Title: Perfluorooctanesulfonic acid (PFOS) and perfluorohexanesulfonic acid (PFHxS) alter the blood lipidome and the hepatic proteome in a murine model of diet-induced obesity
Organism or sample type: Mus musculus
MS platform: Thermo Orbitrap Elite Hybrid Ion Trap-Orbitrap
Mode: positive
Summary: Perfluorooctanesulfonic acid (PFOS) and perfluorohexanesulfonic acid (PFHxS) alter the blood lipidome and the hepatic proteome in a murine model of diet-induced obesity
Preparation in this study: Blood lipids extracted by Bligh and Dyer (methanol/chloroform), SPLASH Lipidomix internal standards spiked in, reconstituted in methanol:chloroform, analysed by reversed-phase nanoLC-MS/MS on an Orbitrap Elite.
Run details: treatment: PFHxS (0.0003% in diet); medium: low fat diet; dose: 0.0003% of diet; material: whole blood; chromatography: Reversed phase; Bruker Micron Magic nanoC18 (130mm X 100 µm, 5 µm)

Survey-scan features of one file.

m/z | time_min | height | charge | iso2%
365.145 | 34.10 | 6.9e2 | - | -
369.241 | 34.10 | 6.8e2 | - | -
415.069 | 34.13 | 5.5e3 | - | -
430.888 | 34.13 | 5.4e3 | - | -
401.229 | 34.13 | 3.5e3 | 1 | -
432.885 | 34.13 | 3.4e3 | 3 | -
374.114 | 34.13 | 2.6e3 | - | -
373.220 | 34.13 | 2.3e3 | - | -
623.153 | 34.13 | 2.2e3 | - | -
415.245 | 34.13 | 1.7e3 | - | -
401.159 | 34.13 | 1.7e3 | - | -
447.293 | 34.13 | 1.5e3 | - | -
420.992 | 34.13 | 1.5e3 | - | -
383.216 | 34.13 | 1.2e3 | - | -
387.235 | 34.13 | 1.1e3 | - | -
427.245 | 34.13 | 1.0e3 | - | -
440.088 | 34.13 | 8.9e2 | - | -
360.289 | 34.13 | 8.8e2 | - | -
752.513 | 34.13 | 8.8e2 | - | -
401.185 | 34.13 | 7.7e2 | - | -
702.438 | 34.13 | 7.4e2 | - | -
418.264 | 34.13 | 6.6e2 | - | -
414.206 | 34.17 | 6.4e3 | - | -
433.277 | 34.17 | 3.3e3 | - | -
480.156 | 34.17 | 2.6e3 | 1 | -
445.292 | 34.17 | 2.3e3 | - | -
412.257 | 34.17 | 2.2e3 | - | -
490.070 | 34.17 | 1.9e3 | - | -
507.292 | 34.17 | 1.2e3 | - | -
403.282 | 34.17 | 1.2e3 | - | -
359.204 | 34.17 | 1.1e3 | - | -
429.297 | 34.17 | 9.7e2 | - | -
395.293 | 34.17 | 9.1e2 | - | -
469.292 | 34.17 | 6.8e2 | - | -
418.995 | 34.21 | 5.5e3 | - | -
471.060 | 34.21 | 5.4e3 | - | -
353.100 | 34.21 | 4.2e3 | - | -
431.068 | 34.21 | 3.3e3 | 1 | -
352.267 | 34.21 | 2.6e3 | - | -
363.252 | 34.21 | 1.8e3 | - | -
376.634 | 34.21 | 1.2e3 | - | -
375.883 | 34.21 | 1.1e3 | - | -
491.034 | 34.21 | 1.1e3 | - | -
369.125 | 34.21 | 9.7e2 | - | -
425.266 | 34.21 | 9.4e2 | - | -
457.349 | 34.21 | 9.2e2 | - | -
376.537 | 34.21 | 9.0e2 | - | -
365.298 | 34.21 | 8.5e2 | - | -
373.235 | 34.21 | 8.1e2 | - | -
441.245 | 34.21 | 6.5e2 | - | -
554.174 | 34.27 | 9.9e3 | 1 | -
501.077 | 34.27 | 8.7e3 | - | -
373.099 | 34.27 | 8.3e3 | 1 | -
389.112 | 34.27 | 7.7e3 | 1 | 19
353.040 | 34.27 | 7.1e3 | 1 | -
393.014 | 34.27 | 5.7e3 | - | -
473.039 | 34.27 | 5.6e3 | 1 | 19
435.235 | 34.27 | 5.4e3 | - | -
427.059 | 34.27 | 5.3e3 | - | -
357.260 | 34.27 | 2.7e3 | - | -
429.246 | 34.27 | 2.3e3 | - | -
371.163 | 34.27 | 2.2e3 | - | -
399.005 | 34.27 | 1.8e3 | - | -
433.292 | 34.27 | 1.8e3 | - | -
447.099 | 34.27 | 1.4e3 | - | -
417.016 | 34.27 | 1.4e3 | - | -
404.978 | 34.27 | 1.4e3 | - | -
433.047 | 34.27 | 1.3e3 | - | -
480.308 | 34.27 | 1.3e3 | - | -
477.379 | 34.27 | 1.2e3 | - | -
530.138 | 34.27 | 1.2e3 | - | -
491.067 | 34.27 | 1.2e3 | - | -
352.339 | 34.27 | 1.1e3 | - | -
352.981 | 34.27 | 1.1e3 | - | -
505.312 | 34.27 | 1.0e3 | - | -
504.307 | 34.27 | 1.0e3 | - | -
371.277 | 34.27 | 9.8e2 | - | -
517.049 | 34.27 | 7.1e2 | - | -
358.049 | 34.27 | 7.0e2 | - | -
371.241 | 34.31 | 2.9e3 | - | -
455.119 | 34.31 | 2.4e3 | 1 | -
431.276 | 34.31 | 1.5e3 | - | -
361.266 | 34.31 | 1.5e3 | - | -
521.117 | 34.31 | 1.2e3 | - | -
557.172 | 34.31 | 1.1e3 | - | -
550.385 | 34.31 | 9.3e2 | - | -
396.976 | 34.31 | 9.1e2 | - | -
371.123 | 34.36 | 8.8e3 | 1 | -
365.170 | 34.36 | 5.4e3 | - | -
376.762 | 34.36 | 1.7e3 | - | -
437.251 | 34.36 | 1.4e3 | - | -
375.871 | 34.36 | 1.2e3 | - | -
558.419 | 34.36 | 1.1e3 | - | -
376.653 | 34.36 | 1.1e3 | - | -
418.048 | 34.36 | 9.2e2 | - | -
462.290 | 34.36 | 9.2e2 | - | -
362.326 | 34.36 | 7.9e2 | - | -
531.128 | 34.38 | 1.2e4 | 1 | -
449.167 | 34.38 | 1.1e4 | 1 | -
353.230 | 34.38 | 6.6e3 | 1 | -
463.302 | 34.38 | 5.4e3 | - | -
563.374 | 34.38 | 5.1e3 | 1 | -
419.994 | 34.38 | 1.7e3 | - | -
375.753 | 34.38 | 1.5e3 | - | -
373.257 | 34.38 | 1.2e3 | - | -
419.204 | 34.38 | 7.1e2 | - | -
443.150 | 34.43 | 7.4e3 | 1 | -
596.143 | 34.43 | 4.1e3 | - | -
490.088 | 34.43 | 1.4e3 | - | -
387.087 | 34.43 | 1.4e3 | - | -
517.313 | 34.43 | 1.2e3 | - | -
350.987 | 34.43 | 9.3e2 | - | -
439.136 | 34.43 | 7.4e2 | - | -
397.078 | 34.47 | 2.0e3 | - | -
459.078 | 34.47 | 1.4e3 | - | -
406.350 | 34.47 | 1.1e3 | - | -
393.261 | 34.47 | 9.2e2 | - | -
501.375 | 34.47 | 7.2e2 | - | -
441.152 | 34.52 | 7.6e3 | - | -
415.087 | 34.52 | 5.0e3 | - | -
529.136 | 34.52 | 2.9e3 | - | -
463.266 | 34.52 | 2.6e3 | - | -
501.086 | 34.52 | 2.4e3 | - | -
421.232 | 34.52 | 2.1e3 | - | -
470.086 | 34.52 | 1.0e3 | - | -
497.165 | 34.52 | 7.6e2 | - | -
489.106 | 34.54 | 4.3e3 | 1 | -
417.282 | 34.54 | 1.7e3 | - | -
528.197 | 34.54 | 1.7e3 | - | -
375.899 | 34.54 | 1.0e3 | - | -
375.739 | 34.54 | 9.0e2 | - | -
367.085 | 34.54 | 8.8e2 | - | -
556.171 | 34.58 | 2.7e3 | - | -
376.693 | 34.58 | 1.6e3 | - | -
464.306 | 34.58 | 1.2e3 | - | -
370.314 | 34.58 | 8.5e2 | - | -
398.713 | 34.58 | 7.6e2 | - | -
483.114 | 34.58 | 7.3e2 | - | -
393.083 | 34.58 | 6.9e2 | - | -
381.278 | 34.62 | 6.5e3 | - | -
375.848 | 34.62 | 1.1e3 | - | -
503.084 | 34.62 | 1.1e3 | - | -
376.629 | 34.62 | 1.0e3 | - | -
423.235 | 34.68 | 3.3e3 | - | -
635.127 | 34.68 | 3.1e3 | - | -
368.103 | 34.68 | 1.9e3 | - | -
462.212 | 34.68 | 1.4e3 | - | -
375.758 | 34.68 | 1.2e3 | - | -
375.813 | 34.68 | 1.1e3 | - | -
603.156 | 34.68 | 8.2e2 | - | -
504.118 | 34.76 | 1.1e4 | 1 | -
615.369 | 34.76 | 1.4e3 | - | -
376.684 | 34.76 | 1.4e3 | - | -
545.114 | 34.76 | 1.2e3 | - | -
441.071 | 34.76 | 1.1e3 | - | -
447.235 | 34.76 | 7.2e2 | - | -
562.128 | 34.82 | 8.3e3 | - | -
376.668 | 34.82 | 1.0e3 | - | -
637.107 | 34.82 | 1.0e3 | - | -
440.087 | 34.82 | 7.6e2 | - | -
403.209 | 34.82 | 7.2e2 | - | -
636.128 | 34.85 | 1.7e3 | - | -
630.190 | 34.85 | 1.2e3 | - | -
576.104 | 34.85 | 1.1e3 | - | -
391.320 | 34.85 | 9.5e2 | - | -
567.047 | 34.85 | 7.8e2 | - | -
439.230 | 34.88 | 2.5e3 | - | -
629.193 | 34.88 | 1.8e3 | - | -
537.148 | 34.88 | 1.4e3 | - | -
530.418 | 34.88 | 1.3e3 | - | -
376.768 | 34.88 | 1.1e3 | - | -
455.313 | 34.88 | 8.1e2 | - | -
376.567 | 34.88 | 7.4e2 | - | -
571.343 | 34.88 | 7.3e2 | - | -
359.063 | 34.90 | 7.6e3 | - | -
415.281 | 34.90 | 5.3e3 | 1 | -
435.133 | 34.90 | 2.3e3 | - | -
376.603 | 34.90 | 1.5e3 | - | -
437.235 | 34.90 | 1.4e3 | - | -
369.086 | 34.90 | 1.1e3 | - | -
376.641 | 34.90 | 1.1e3 | - | -
561.359 | 34.90 | 1.0e3 | - | -
376.590 | 34.90 | 8.6e2 | - | -
470.099 | 34.90 | 7.5e2 | - | -
419.203 | 34.90 | 7.3e2 | - | -
379.120 | 34.93 | 2.0e3 | - | -
362.914 | 34.93 | 1.5e3 | - | -
609.307 | 34.93 | 1.3e3 | - | -
376.783 | 34.93 | 1.1e3 | - | -
375.824 | 34.93 | 1.1e3 | - | -
376.664 | 34.93 | 1.1e3 | - | -
613.180 | 34.93 | 9.7e2 | - | -
375.695 | 34.93 | 8.6e2 | - | -
532.374 | 34.93 | 7.7e2 | - | -
391.284 | 34.93 | 7.0e2 | - | -
628.192 | 34.95 | 3.4e3 | - | -
394.162 | 34.95 | 2.7e3 | - | -
575.103 | 34.95 | 2.6e3 | - | -
416.096 | 34.95 | 1.5e3 | - | -
376.534 | 34.95 | 1.1e3 | - | -
376.696 | 34.95 | 9.6e2 | - | -
702.211 | 34.99 | 2.0e3 | - | -
375.707 | 34.99 | 8.7e2 | - | -
650.437 | 34.99 | 8.4e2 | - | -
373.220 | 34.99 | 8.0e2 | - | -
671.897 | 34.99 | 7.0e2 | - | -
704.209 | 34.99 | 6.8e2 | - | -
402.963 | 35.01 | 8.3e3 | - | -
489.302 | 35.01 | 1.3e3 | - | -
383.294 | 35.01 | 1.1e3 | - | -
698.466 | 35.01 | 1.0e3 | - | -
363.251 | 35.01 | 7.8e2 | - | -
361.104 | 35.01 | 6.9e2 | - | -
730.571 | 35.01 | 6.3e2 | - | -
375.926 | 35.03 | 1.6e3 | - | -
375.988 | 35.03 | 1.2e3 | - | -
367.246 | 35.03 | 9.2e2 | - | -
432.068 | 35.03 | 8.1e2 | - | -
696.419 | 35.03 | 7.8e2 | - | -
772.583 | 35.03 | 7.4e2 | - | -
742.492 | 35.06 | 1.6e3 | - | -
376.753 | 35.06 | 1.3e3 | - | -
375.960 | 35.06 | 1.2e3 | - | -
430.888 | 35.06 | 1.1e3 | - | -
874.572 | 35.06 | 1.1e3 | - | -
704.425 | 35.06 | 1.1e3 | - | -
376.559 | 35.06 | 1.0e3 | - | -
381.166 | 35.06 | 9.7e2 | - | -
455.313 | 35.06 | 9.5e2 | - | -
357.278 | 35.10 | 3.6e3 | - | -
532.112 | 35.10 | 2.1e3 | - | -
850.249 | 35.10 | 1.3e3 | 1 | -
376.576 | 35.10 | 1.2e3 | - | -
375.915 | 35.10 | 1.2e3 | - | -
767.153 | 35.10 | 1.1e3 | - | -
431.261 | 35.10 | 8.9e2 | - | -
433.219 | 35.10 | 8.0e2 | - | -
1073.306 | 35.10 | 7.2e2 | - | -
831.550 | 35.10 | 7.1e2 | - | -
405.261 | 35.15 | 8.5e3 | - | -
453.245 | 35.15 | 1.2e3 | - | -
703.212 | 35.15 | 1.2e3 | - | -
375.840 | 35.15 | 1.1e3 | - | -
781.185 | 35.15 | 1.0e3 | - | -
481.261 | 35.15 | 1.0e3 | - | -
565.281 | 35.15 | 8.4e2 | - | -
707.166 | 35.20 | 3.7e3 | 1 | -
395.062 | 35.20 | 2.8e3 | - | -
760.199 | 35.20 | 2.5e3 | 1 | -
697.359 | 35.20 | 1.5e3 | - | -
376.685 | 35.20 | 1.5e3 | - | -
360.063 | 35.20 | 1.0e3 | - | -
464.131 | 35.20 | 8.8e2 | - | -
398.790 | 35.20 | 7.9e2 | - | -
418.032 | 35.25 | 5.0e3 | - | -
653.332 | 35.25 | 1.9e3 | - | -
375.215 | 35.25 | 1.6e3 | - | -
786.519 | 35.25 | 1.5e3 | - | -
758.220 | 35.25 | 1.1e3 | - | -
577.102 | 35.25 | 1.1e3 | - | -
391.320 | 35.25 | 7.5e2 | - | -
363.214 | 35.30 | 5.2e3 | - | -
551.106 | 35.30 | 2.6e3 | - | -
435.271 | 35.30 | 1.8e3 | - | -
835.500 | 35.30 | 1.5e3 | 1 | -
376.553 | 35.30 | 1.4e3 | - | -
376.739 | 35.30 | 1.3e3 | - | -
375.893 | 35.30 | 1.2e3 | - | -
451.258 | 35.30 | 9.6e2 | - | -
479.297 | 35.30 | 9.4e2 | - | -
451.187 | 35.30 | 9.3e2 | - | -
460.951 | 35.35 | 5.0e3 | - | -
412.045 | 35.35 | 5.0e3 | - | -
703.421 | 35.35 | 2.9e3 | - | -
747.447 | 35.35 | 2.4e3 | 1 | -
573.088 | 35.35 | 2.3e3 | - | -
659.395 | 35.35 | 2.2e3 | 1 | -
791.474 | 35.35 | 2.1e3 | 1 | -
376.705 | 35.35 | 1.6e3 | - | -
376.721 | 35.35 | 1.6e3 | - | -
375.762 | 35.35 | 1.6e3 | - | -
367.086 | 35.35 | 1.1e3 | - | -
530.137 | 35.35 | 8.7e2 | - | -
350.987 | 35.35 | 8.2e2 | - | -
361.273 | 35.41 | 2.1e3 | - | -
419.030 | 35.41 | 2.0e3 | - | -
524.273 | 35.41 | 1.8e3 | - | -
621.415 | 35.41 | 1.7e3 | - | -
376.809 | 35.41 | 1.0e3 | - | -
879.527 | 35.41 | 9.4e2 | - | -
461.212 | 35.41 | 9.0e2 | - | -
564.124 | 35.41 | 6.7e2 | - | -
371.241 | 35.41 | 6.6e2 | - | -
401.250 | 35.46 | 3.9e3 | - | -
427.117 | 35.46 | 1.8e3 | - | -
375.780 | 35.46 | 1.7e3 | - | -
376.735 | 35.46 | 1.5e3 | - | -
376.776 | 35.46 | 1.4e3 | - | -
375.875 | 35.46 | 1.4e3 | - | -
473.271 | 35.46 | 1.1e3 | - | -
365.106 | 35.46 | 8.7e2 | - | -
785.412 | 35.46 | 8.3e2 | - | -
443.030 | 35.46 | 8.2e2 | - | -
411.288 | 35.46 | 7.7e2 | - | -
403.138 | 35.51 | 3.7e3 | - | -
353.193 | 35.51 | 2.7e3 | - | -
384.097 | 35.51 | 2.5e3 | - | -
375.787 | 35.51 | 1.9e3 | - | -
376.566 | 35.51 | 1.3e3 | - | -
375.959 | 35.51 | 1.2e3 | - | -
741.385 | 35.51 | 1.2e3 | - | -
575.374 | 35.51 | 1.1e3 | - | -
536.966 | 35.51 | 9.6e2 | - | -
354.872 | 35.51 | 7.4e2 | - | -
375.808 | 35.57 | 1.5e3 | - | -
788.608 | 35.57 | 1.5e3 | - | -
375.753 | 35.57 | 1.5e3 | - | -
376.835 | 35.57 | 1.2e3 | - | -
375.703 | 35.57 | 1.0e3 | - | -
856.205 | 35.57 | 9.8e2 | - | -
401.266 | 35.57 | 8.3e2 | - | -
353.266 | 35.57 | 7.0e2 | - | -
359.102 | 35.61 | 3.4e3 | - | -
375.883 | 35.61 | 1.3e3 | - | -
464.313 | 35.61 | 1.1e3 | - | -
709.146 | 35.61 | 1.0e3 | - | -
407.203 | 35.61 | 8.3e2 | - | -
395.166 | 35.61 | 7.7e2 | - | -
469.080 | 35.65 | 1.7e3 | 1 | -
350.202 | 35.65 | 1.1e3 | - | -
736.497 | 35.65 | 1.1e3 | - | -
473.272 | 35.65 | 9.0e2 | - | -
459.078 | 35.65 | 7.7e2 | - | -
353.230 | 35.67 | 3.1e3 | - | -
355.245 | 35.67 | 2.4e3 | - | -
375.868 | 35.67 | 1.6e3 | - | -
376.657 | 35.67 | 1.3e3 | - | -
698.466 | 35.67 | 6.3e2 | - | -
483.114 | 35.67 | 6.0e2 | - | -
532.112 | 35.70 | 2.2e3 | 1 | -
365.284 | 35.70 | 1.9e3 | - | -
376.667 | 35.70 | 1.7e3 | - | -
375.954 | 35.70 | 1.2e3 | - | -
443.112 | 35.70 | 1.1e3 | - | -
389.251 | 35.70 | 9.9e2 | - | -
759.221 | 35.70 | 9.1e2 | - | -
375.846 | 35.72 | 2.1e3 | - | -
429.282 | 35.72 | 1.1e3 | - | -
425.109 | 35.72 | 6.5e2 | - | -
415.051 | 35.75 | 6.2e3 | - | -
376.769 | 35.75 | 1.7e3 | - | -
398.554 | 35.75 | 1.5e3 | - | -
376.593 | 35.75 | 8.9e2 | - | -
746.524 | 35.75 | 7.9e2 | - | -
427.282 | 35.75 | 7.3e2 | - | -
375.828 | 35.78 | 2.6e3 | - | -
376.691 | 35.78 | 2.2e3 | - | -
375.812 | 35.78 | 1.6e3 | - | -
375.301 | 35.78 | 1.6e3 | - | -
376.628 | 35.78 | 1.5e3 | - | -
376.696 | 35.78 | 1.2e3 | - | -
375.817 | 35.78 | 1.2e3 | - | -
397.199 | 35.78 | 9.3e2 | - | -
385.234 | 35.78 | 7.8e2 | - | -
429.217 | 35.80 | 4.1e3 | 1 | -
376.725 | 35.80 | 2.2e3 | - | -
375.796 | 35.80 | 2.2e3 | - | -
397.927 | 35.80 | 1.3e3 | - | -
376.583 | 35.80 | 1.3e3 | - | -
375.737 | 35.80 | 1.2e3 | - | -
376.793 | 35.80 | 1.2e3 | - | -
376.865 | 35.80 | 9.9e2 | - | -
397.731 | 35.80 | 8.4e2 | - | -
350.987 | 35.80 | 8.2e2 | - | -
376.609 | 35.83 | 1.6e3 | - | -
376.756 | 35.83 | 1.4e3 | - | -
376.562 | 35.83 | 1.4e3 | - | -
603.333 | 35.83 | 1.2e3 | - | -
376.812 | 35.83 | 8.7e2 | - | -
397.718 | 35.83 | 6.8e2 | - | -
375.756 | 35.86 | 1.7e3 | - | -
647.358 | 35.86 | 1.6e3 | - | -
376.651 | 35.86 | 1.6e3 | - | -
397.693 | 35.86 | 7.0e2 | - | -
376.780 | 35.91 | 1.7e3 | - | -
376.556 | 35.91 | 1.2e3 | - | -
375.935 | 35.91 | 9.6e2 | - | -
376.678 | 35.99 | 1.9e3 | - | -
375.764 | 35.99 | 1.9e3 | - | -
375.888 | 35.99 | 1.9e3 | - | -
375.834 | 35.99 | 1.8e3 | - | -
376.617 | 35.99 | 1.7e3 | - | -
375.770 | 35.99 | 1.7e3 | - | -
375.722 | 35.99 | 1.6e3 | - | -
376.587 | 35.99 | 1.5e3 | - | -
376.749 | 35.99 | 1.5e3 | - | -
375.877 | 35.99 | 1.4e3 | - | -
378.583 | 35.99 | 1.2e3 | - | -
373.956 | 35.99 | 1.1e3 | - | -
375.662 | 35.99 | 1.0e3 | - | -
